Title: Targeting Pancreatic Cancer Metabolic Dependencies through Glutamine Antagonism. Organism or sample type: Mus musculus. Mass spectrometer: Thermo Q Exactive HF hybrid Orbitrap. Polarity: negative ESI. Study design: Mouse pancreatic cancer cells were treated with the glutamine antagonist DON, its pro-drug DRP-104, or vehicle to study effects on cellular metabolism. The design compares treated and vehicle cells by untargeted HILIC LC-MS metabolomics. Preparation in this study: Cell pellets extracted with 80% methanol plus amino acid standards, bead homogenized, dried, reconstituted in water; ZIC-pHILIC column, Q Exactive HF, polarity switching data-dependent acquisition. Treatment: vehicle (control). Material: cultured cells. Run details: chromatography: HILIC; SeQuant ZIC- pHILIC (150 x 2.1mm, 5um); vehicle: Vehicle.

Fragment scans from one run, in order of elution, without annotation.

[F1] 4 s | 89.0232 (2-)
strong (>30%): 89.023
medium (5-30%): 78.068 78.090
weak (<5%): 52.598 59.013 71.013 71.411 75.206 78.035 78.046 78.052 78.057 78.078 78.085 78.098 78.103 78.124 87.007 109.706 109.713

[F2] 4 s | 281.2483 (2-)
strong (>30%): 281.249
medium (5-30%): 78.069 78.089 78.095 121.976 122.004 122.027
weak (<5%): 78.056 78.061 78.074 78.101 78.106 109.445 109.453 121.960 121.987 122.016 122.048 138.091 180.909 215.559 215.579

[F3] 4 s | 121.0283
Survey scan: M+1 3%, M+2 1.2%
strong (>30%): 78.067 78.093 121.029
medium (5-30%): 78.059 78.076 78.081 78.087 78.097 78.104

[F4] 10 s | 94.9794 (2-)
strong (>30%): 76.969 94.980
weak (<5%): 78.071 78.079

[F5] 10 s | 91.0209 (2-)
strong (>30%): 74.990 93.000
medium (5-30%): 59.966 75.961 91.021
weak (<5%): 59.013 78.073 78.090

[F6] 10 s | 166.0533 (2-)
strong (>30%): 79.956 166.054
medium (5-30%): 78.079 78.091 122.000 122.021
weak (<5%): 78.057 78.065 78.071 78.084 78.101 80.964 109.538 109.546 121.957 121.972 121.984 122.009 122.044 150.009

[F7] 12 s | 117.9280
strong (>30%): 78.055 78.064 78.070 78.075 78.080 78.087 78.093 78.105 110.031
medium (5-30%): 51.082 78.024 101.894 110.022

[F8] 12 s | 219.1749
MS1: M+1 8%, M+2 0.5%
strong (>30%): 219.175
medium (5-30%): 78.071 78.088 121.980 122.001 122.012 122.027
weak (<5%): 78.061 78.077 78.083 78.096 78.101 78.105 121.937 121.959 122.038 133.065 215.196

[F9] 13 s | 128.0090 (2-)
strong (>30%): 78.061 78.071 78.076 78.082 78.087 78.096 78.101 78.108 109.469 121.979 121.990 122.000 122.011 122.026 128.009
medium (5-30%): 78.050 91.807 109.476 121.959 122.037 122.052 124.816

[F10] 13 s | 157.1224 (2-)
strong (>30%): 157.123
medium (5-30%): 78.062 78.072 78.084 78.092 78.106 109.373 121.986 122.007 122.023 122.034
weak (<5%): 78.050 78.088 78.098 93.829 109.317 109.365 109.404 121.963 121.996 122.014 122.050

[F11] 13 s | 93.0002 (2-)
strong (>30%): 74.990 93.000 94.997
medium (5-30%): 59.966 65.039 76.969 76.987 78.040 78.059 78.069 78.080 78.085 78.094 78.099 78.107 109.182
weak (<5%): 73.010 107.039 109.221

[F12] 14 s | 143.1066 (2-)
strong (>30%): 78.070 78.083 78.096 121.980 121.998 122.008 122.030 143.107
medium (5-30%): 76.470 78.061 78.066 78.079 78.091 78.102 78.107 95.321 109.983 109.992 121.963 121.972 121.990 122.043
